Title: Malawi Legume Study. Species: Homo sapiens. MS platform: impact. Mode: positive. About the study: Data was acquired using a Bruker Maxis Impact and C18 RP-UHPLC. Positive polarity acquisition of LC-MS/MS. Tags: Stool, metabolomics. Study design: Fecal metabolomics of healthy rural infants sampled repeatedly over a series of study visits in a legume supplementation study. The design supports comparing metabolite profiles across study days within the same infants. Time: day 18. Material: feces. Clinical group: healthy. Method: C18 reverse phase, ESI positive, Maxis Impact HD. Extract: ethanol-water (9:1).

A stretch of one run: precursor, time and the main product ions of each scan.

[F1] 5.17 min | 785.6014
357.283   1000 | 358.285   247 | 375.294   134 | 161.135   48 | 215.182   43

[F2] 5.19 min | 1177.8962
357.284   1000 | 785.601   307 | 358.287   260 | 786.604   147 | 375.294   102 | 787.608   46

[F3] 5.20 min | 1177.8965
357.283   1000 | 785.600   251 | 358.287   250 | 786.603   128 | 375.294   92

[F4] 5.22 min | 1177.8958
357.283   1000 | 785.599   330 | 358.286   251 | 786.602   179 | 375.294   93 | 787.610   43

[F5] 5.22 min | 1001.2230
357.282   1000 | 449.261   613 | 415.285   566 | 358.287   281 | 611.431   280 | 433.298   221 | 416.291   190 | 611.940   172 | 431.248   165 | 805.079   157 | 795.572   156 | 805.531   147 | 804.578   133 | 612.440   121

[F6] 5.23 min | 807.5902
415.286   1000 | 433.295   340 | 416.290   231 | 357.283   166 | 449.264   81 | 434.299   52 | 358.284   48 | 417.291   43

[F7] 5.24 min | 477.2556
449.263   1000 | 431.254   400 | 413.242   231 | 467.281   162 | 414.245   149 | 450.271   134 | 432.254   133 | 468.274   122 | 395.225   101 | 433.295   77 | 451.252   63 | 415.242   51 | 173.913   42 | 201.176   42

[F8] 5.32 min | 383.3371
383.338   1000 | 135.118   176 | 365.325   157 | 162.136   152 | 241.199   152 | 215.185   149 | 381.251   127 | 147.121   125 | 109.102   119 | 95.088   95 | 257.228   95 | 149.148   92 | 189.161   92 | 81.068   89

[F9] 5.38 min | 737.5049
737.510   1000 | 456.053   124 | 218.160   121 | 622.093   109 | 517.337   92 | 720.106   86 | 329.973   84 | 425.119   84 | 479.912   84 | 629.327   84 | 692.054   84 | 180.102   81 | 217.034   81 | 399.216   81

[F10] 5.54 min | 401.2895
401.291   1000 | 399.315   111 | 239.225   47 | 265.283   47 | 238.937   46 | 284.096   43 | 174.994   42 | 385.981   40 | 117.001   38 | 399.235   36 | 171.103   34 | 347.000   31 | 189.979   29 | 255.063   29

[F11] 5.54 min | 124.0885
124.088   1000 | 107.061   28 | 84.046   27

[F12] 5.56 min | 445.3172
445.317   1000 | 443.350   172 | 319.004   121 | 296.114   109 | 130.056   101 | 436.118   95 | 86.018   89 | 260.129   86 | 317.148   86 | 291.183   83 | 404.931   83 | 255.874   77 | 443.128   77 | 359.975   74

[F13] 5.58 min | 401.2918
401.292   1000 | 399.311   153 | 342.203   107 | 215.025   95 | 133.108   86 | 287.044   84 | 367.043   84 | 343.880   81 | 322.124   72 | 366.989   72 | 359.072   69 | 359.300   69 | 179.005   66 | 240.017   63

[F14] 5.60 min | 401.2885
399.314   1000 | 237.043   422 | 384.114   386 | 362.242   362 | 340.225   350 | 344.219   350 | 138.099   325 | 327.957   325 | 319.286   313 | 368.923   301 | 294.178   289 | 176.122   277 | 245.918   265 | 81.073   253

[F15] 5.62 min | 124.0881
124.088   1000 | 83.060   43

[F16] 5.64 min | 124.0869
124.088   1000 | 123.093   107 | 123.053   49 | 124.045   37

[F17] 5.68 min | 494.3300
494.329   1000 | 184.077   759 | 104.109   260 | 125.002   158 | 250.149   109 | 491.360   96 | 352.174   93 | 105.108   90 | 140.068   87 | 197.882   84 | 311.185   80 | 197.013   77 | 224.002   77 | 248.155   74

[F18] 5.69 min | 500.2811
500.281   1000 | 457.231   495 | 439.228   128 | 413.260   107 | 95.087   94 | 96.099   94 | 458.241   89 | 313.281   86 | 431.289   81 | 337.110   78 | 152.021   76 | 137.028   70 | 268.122   70 | 93.070   68

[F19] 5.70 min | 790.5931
184.077   1000 | 790.601   958 | 117.092   617 | 467.942   342 | 675.790   283 | 711.583   283 | 175.131   267 | 328.669   242 | 358.156   242 | 719.340   242 | 409.419   233 | 383.908   225 | 270.993   217 | 282.943   217

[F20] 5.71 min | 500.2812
500.283   1000 | 457.238   604 | 458.241   278 | 439.231   142 | 195.005   116 | 313.276   111 | 263.242   80 | 452.741   77 | 466.561   77 | 368.310   70 | 487.748   70 | 339.297   68 | 484.403   68 | 259.128   65

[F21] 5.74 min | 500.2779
500.281   1000 | 457.238   511 | 439.224   158 | 313.279   106 | 458.244   103 | 359.269   81 | 337.281   78 | 377.274   67 | 184.078   64 | 465.460   60 | 440.229   52 | 340.685   45 | 477.073   45 | 421.029   43

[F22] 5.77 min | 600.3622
337.277   1000 | 338.277   275 | 600.357   222 | 313.285   219 | 234.055   172 | 341.313   159 | 180.958   136 | 155.013   132 | 579.296   122 | 172.097   113 | 527.011   113 | 554.195   106 | 565.349   106 | 585.328   103

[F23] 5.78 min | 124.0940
84.045   1000

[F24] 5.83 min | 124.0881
124.088   1000 | 84.060   67 | 84.044   58 | 83.061   47

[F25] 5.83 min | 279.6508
104.105   1000 | 184.074   775 | 210.972   704 | 167.047   673 | 252.138   673 | 131.004   531 | 112.992   521 | 198.965   500 | 86.097   490 | 250.114   459 | 118.918   428 | 180.968   418 | 203.106   408 | 180.110   388

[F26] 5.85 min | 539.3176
483.254   1000 | 104.109   651 | 539.319   276 | 146.986   157 | 337.278   137 | 484.247   120 | 502.339   79 | 502.261   56 | 337.223   53 | 537.307   52 | 344.880   51 | 86.098   48 | 359.269   48 | 389.117   47

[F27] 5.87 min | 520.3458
520.345   1000 | 184.076   570 | 104.108   214 | 125.001   56 | 502.335   42 | 185.080   36 | 86.097   26

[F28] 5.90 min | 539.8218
483.255   1000 | 104.108   661 | 337.279   212 | 484.254   198 | 146.984   192 | 86.094   91 | 539.818   78 | 334.970   58 | 212.061   55 | 207.035   47 | 473.224   46 | 492.238   43 | 323.184   41

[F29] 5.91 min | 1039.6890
520.340   1000 | 1039.679   749 | 184.075   560 | 521.350   393 | 104.108   301 | 542.326   246 | 502.341   149 | 503.332   115 | 146.984   86 | 520.413   81 | 957.680   81 | 519.289   73 | 539.311   71 | 667.804   71

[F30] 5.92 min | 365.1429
365.141   1000 | 355.195   117 | 275.956   78 | 277.168   76 | 269.183   70 | 363.264   70 | 227.105   68 | 294.025   65 | 255.933   60 | 136.936   57 | 226.947   57 | 133.085   55 | 236.994   55 | 299.202   42
